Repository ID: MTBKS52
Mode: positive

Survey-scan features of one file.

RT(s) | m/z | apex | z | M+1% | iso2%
904 | 550.545 | 3.2e1 | - | - | -
904 | 467.280 | 2.2e1 | - | - | -
904 | 558.507 | 2.0e1 | - | - | -
904 | 530.477 | 1.1e1 | - | - | -
904 | 561.507 | 1.1e1 | - | - | -
904 | 223.998 | 3.2e1 | - | - | -
904 | 311.267 | 3.2e1 | - | - | -
904 | 543.202 | 1.9e1 | - | - | -
905 | 620.621 | 2.8e1 | 1 | 44 | -
905 | 313.915 | 1.9e1 | - | - | -
905 | 498.514 | 1.5e1 | - | - | -
905 | 102.509 | 1.4e1 | - | - | -
905 | 691.703 | 1.0e1 | - | - | -
905 | 608.614 | 3.6e1 | - | - | -
905 | 606.595 | 2.8e1 | - | - | -
905 | 113.522 | 1.9e1 | - | - | -
905 | 662.672 | 1.6e1 | - | - | -
905 | 577.549 | 1.6e1 | - | - | -
905 | 605.596 | 1.6e1 | - | - | -
905 | 102.130 | 1.5e1 | - | - | -
906 | 540.200 | 1.9e1 | - | - | -
906 | 715.196 | 1.4e1 | - | - | -
906 | 247.890 | 1.3e1 | - | - | -
906 | 649.651 | 9.1e0 | - | - | -
906 | 467.286 | 2.5e1 | - | - | -
906 | 646.643 | 2.4e1 | - | - | -
906 | 674.670 | 1.6e1 | - | - | -
907 | 245.885 | 4.6e1 | - | - | -
907 | 540.557 | 3.0e1 | - | - | -
907 | 572.511 | 1.6e1 | - | - | -
907 | 556.471 | 1.4e1 | - | - | -
907 | 112.085 | 1.3e1 | - | - | -
907 | 682.662 | 1.1e1 | - | - | -
907 | 541.568 | 1.1e1 | - | - | -
907 | 110.972 | 1.1e1 | - | - | -
907 | 165.996 | 4.8e1 | - | - | -
907 | 223.994 | 3.5e1 | - | - | -
907 | 311.260 | 3.2e1 | - | - | -
907 | 534.504 | 3.1e1 | - | - | -
907 | 494.481 | 2.7e1 | - | - | -
907 | 506.479 | 2.6e1 | - | - | -
907 | 616.592 | 2.1e1 | - | - | -
907 | 244.888 | 1.7e1 | - | - | -
907 | 470.479 | 1.6e1 | - | - | -
907 | 597.635 | 9.1e0 | - | - | -
908 | 536.522 | 3.3e1 | - | - | -
908 | 622.631 | 2.8e1 | - | - | -
908 | 660.658 | 2.6e1 | - | - | -
908 | 644.619 | 2.3e1 | - | - | -
908 | 506.471 | 2.2e1 | - | - | -
908 | 338.343 | 2.0e1 | - | - | -
908 | 580.227 | 1.1e1 | - | - | -
908 | 541.208 | 4.4e1 | - | - | -
908 | 560.522 | 2.4e1 | - | - | -
908 | 553.561 | 2.2e1 | - | - | -
908 | 518.475 | 1.6e1 | - | - | -
908 | 635.630 | 1.4e1 | - | - | -
908 | 513.526 | 1.4e1 | - | - | -
908 | 111.281 | 1.3e1 | - | - | -
908 | 603.573 | 1.0e1 | - | - | -
908 | 578.183 | 1.0e1 | - | - | -
909 | 138.984 | 3.5e1 | - | - | -
909 | 508.495 | 2.8e1 | - | - | -
909 | 632.610 | 2.5e1 | - | - | -
909 | 137.972 | 1.7e1 | - | - | -
909 | 702.546 | 1.1e1 | - | - | -
909 | 186.986 | 5.3e1 | - | - | -
909 | 539.196 | 4.7e1 | - | - | -
909 | 101.510 | 3.5e1 | - | - | -
909 | 554.572 | 2.4e1 | - | - | -
909 | 593.601 | 2.0e1 | - | - | -
909 | 928.263 | 1.2e1 | - | - | -
909 | 641.585 | 9.1e0 | - | - | -
910 | 117.964 | 3.5e1 | - | - | -
910 | 496.490 | 2.9e1 | - | - | -
910 | 156.996 | 2.7e1 | - | - | -
910 | 506.258 | 2.1e1 | - | - | -
910 | 533.503 | 1.5e1 | - | - | -
910 | 101.012 | 4.3e1 | - | - | -
910 | 110.021 | 3.1e1 | - | - | -
910 | 146.984 | 2.5e1 | - | - | -
910 | 650.663 | 2.4e1 | - | - | -
910 | 674.660 | 2.3e1 | - | - | -
910 | 244.895 | 2.1e1 | - | - | -
910 | 565.551 | 2.1e1 | - | - | -
910 | 624.636 | 2.0e1 | - | - | -
910 | 484.493 | 2.0e1 | - | - | -
910 | 508.278 | 1.8e1 | - | - | -
910 | 656.615 | 1.6e1 | - | - | -
910 | 661.644 | 1.5e1 | - | - | -
910 | 577.544 | 1.2e1 | - | - | -
910 | 102.095 | 1.1e1 | - | - | -
910 | 109.522 | 1.0e1 | - | - | -
911 | 648.651 | 3.2e1 | - | - | -
911 | 610.638 | 2.5e1 | - | - | -
911 | 112.092 | 1.2e1 | - | - | -
911 | 643.612 | 1.0e1 | - | - | -
911 | 571.486 | 9.6e0 | - | - | -
911 | 520.498 | 3.1e1 | - | - | -
911 | 453.793 | 3.0e1 | - | - | -
911 | 311.266 | 2.8e1 | - | - | -
911 | 532.491 | 2.7e1 | - | - | -
911 | 642.602 | 1.2e1 | - | - | -
911 | 928.247 | 9.1e0 | - | - | -
912 | 100.961 | 2.6e1 | - | - | -
912 | 544.497 | 1.5e1 | - | - | -
912 | 473.342 | 1.1e1 | - | - | -
912 | 483.281 | 1.0e1 | - | - | -
912 | 650.674 | 2.3e1 | - | - | -
912 | 616.582 | 1.9e1 | - | - | -
912 | 581.584 | 1.7e1 | - | - | -
912 | 666.690 | 1.7e1 | - | - | -
912 | 478.451 | 1.1e1 | - | - | -
912 | 516.463 | 1.0e1 | - | - | -
913 | 286.913 | 2.3e1 | - | - | -
913 | 241.898 | 1.9e1 | - | - | -
913 | 271.102 | 1.3e1 | - | - | -
913 | 145.961 | 4.8e1 | - | - | -
913 | 101.510 | 3.7e1 | - | - | -
913 | 548.526 | 3.5e1 | - | - | -
913 | 241.891 | 2.6e1 | - | - | -
913 | 532.501 | 2.4e1 | - | - | -
913 | 506.487 | 2.1e1 | - | - | -
913 | 167.990 | 1.9e1 | - | - | -
913 | 558.516 | 1.6e1 | - | - | -
913 | 369.305 | 1.5e1 | - | - | -
913 | 665.672 | 1.5e1 | - | - | -
913 | 247.883 | 1.3e1 | - | - | -
913 | 542.579 | 1.1e1 | - | - | -
914 | 614.586 | 2.7e1 | - | - | -
914 | 577.553 | 2.5e1 | - | - | -
914 | 581.595 | 2.1e1 | - | - | -
914 | 525.530 | 1.8e1 | - | - | -
914 | 369.299 | 1.5e1 | - | - | -
914 | 509.488 | 1.4e1 | - | - | -
914 | 927.260 | 1.4e1 | - | - | -
914 | 620.624 | 3.4e1 | - | - | -
914 | 638.655 | 2.3e1 | - | - | -
914 | 313.910 | 2.2e1 | - | - | -
914 | 113.964 | 2.2e1 | - | - | -
914 | 673.643 | 1.8e1 | - | - | -
914 | 591.261 | 1.8e1 | - | - | -
914 | 619.616 | 1.8e1 | - | - | -
915 | 165.996 | 4.2e1 | - | - | -
915 | 114.018 | 2.6e1 | - | - | -
915 | 584.518 | 1.3e1 | - | - | -
915 | 102.134 | 1.0e1 | - | - | -
915 | 576.556 | 3.8e1 | - | - | -
915 | 512.525 | 2.9e1 | - | - | -
915 | 101.969 | 1.8e1 | - | - | -
915 | 625.651 | 1.1e1 | - | - | -
916 | 223.995 | 4.8e1 | - | - | -
916 | 142.993 | 4.0e1 | - | - | -
916 | 588.554 | 2.9e1 | - | - | -
916 | 338.350 | 2.6e1 | - | - | -
916 | 637.643 | 2.1e1 | - | - | -
916 | 508.276 | 1.9e1 | - | - | -
916 | 603.569 | 1.7e1 | - | - | -
916 | 466.267 | 1.6e1 | - | - | -
916 | 547.504 | 1.6e1 | - | - | -
916 | 485.302 | 1.4e1 | - | - | -
916 | 285.923 | 1.0e1 | - | - | -
916 | 510.505 | 4.2e1 | - | - | -
916 | 138.982 | 3.6e1 | - | - | -
916 | 490.447 | 1.0e1 | - | - | -
917 | 115.970 | 5.2e1 | - | - | -
917 | 564.561 | 4.6e1 | - | - | -
917 | 608.615 | 4.1e1 | - | - | -
917 | 620.611 | 4.1e1 | - | - | -
917 | 538.539 | 3.9e1 | - | - | -
917 | 526.538 | 3.4e1 | 1 | 41 | -
917 | 540.550 | 3.0e1 | - | - | -
917 | 574.538 | 2.7e1 | - | - | -
917 | 572.509 | 2.4e1 | - | - | -
917 | 589.246 | 2.0e1 | - | - | -
917 | 686.657 | 2.0e1 | - | - | -
917 | 518.480 | 1.9e1 | - | - | -
917 | 885.541 | 1.9e1 | - | - | -
917 | 628.567 | 1.8e1 | - | - | -
917 | 207.024 | 1.6e1 | - | - | -
917 | 562.545 | 4.3e1 | - | - | -
917 | 590.573 | 3.4e1 | - | - | -
917 | 546.505 | 2.9e1 | - | - | -
917 | 652.679 | 2.1e1 | - | - | -
917 | 623.645 | 2.0e1 | - | - | -
917 | 482.467 | 1.9e1 | - | - | -
917 | 555.572 | 1.6e1 | - | - | -
917 | 314.285 | 1.5e1 | - | - | -
917 | 102.129 | 1.4e1 | - | - | -
917 | 137.969 | 1.2e1 | - | - | -
917 | 111.972 | 1.2e1 | - | - | -
917 | 380.345 | 1.0e1 | - | - | -
918 | 664.678 | 2.5e1 | - | - | -
918 | 156.998 | 1.9e1 | - | - | -
918 | 286.911 | 1.9e1 | - | - | -
918 | 492.459 | 1.8e1 | - | - | -
918 | 182.192 | 1.5e1 | - | - | -
918 | 610.634 | 3.0e1 | 1 | 47 | -
918 | 602.574 | 2.7e1 | - | - | -
918 | 480.463 | 1.8e1 | - | - | -
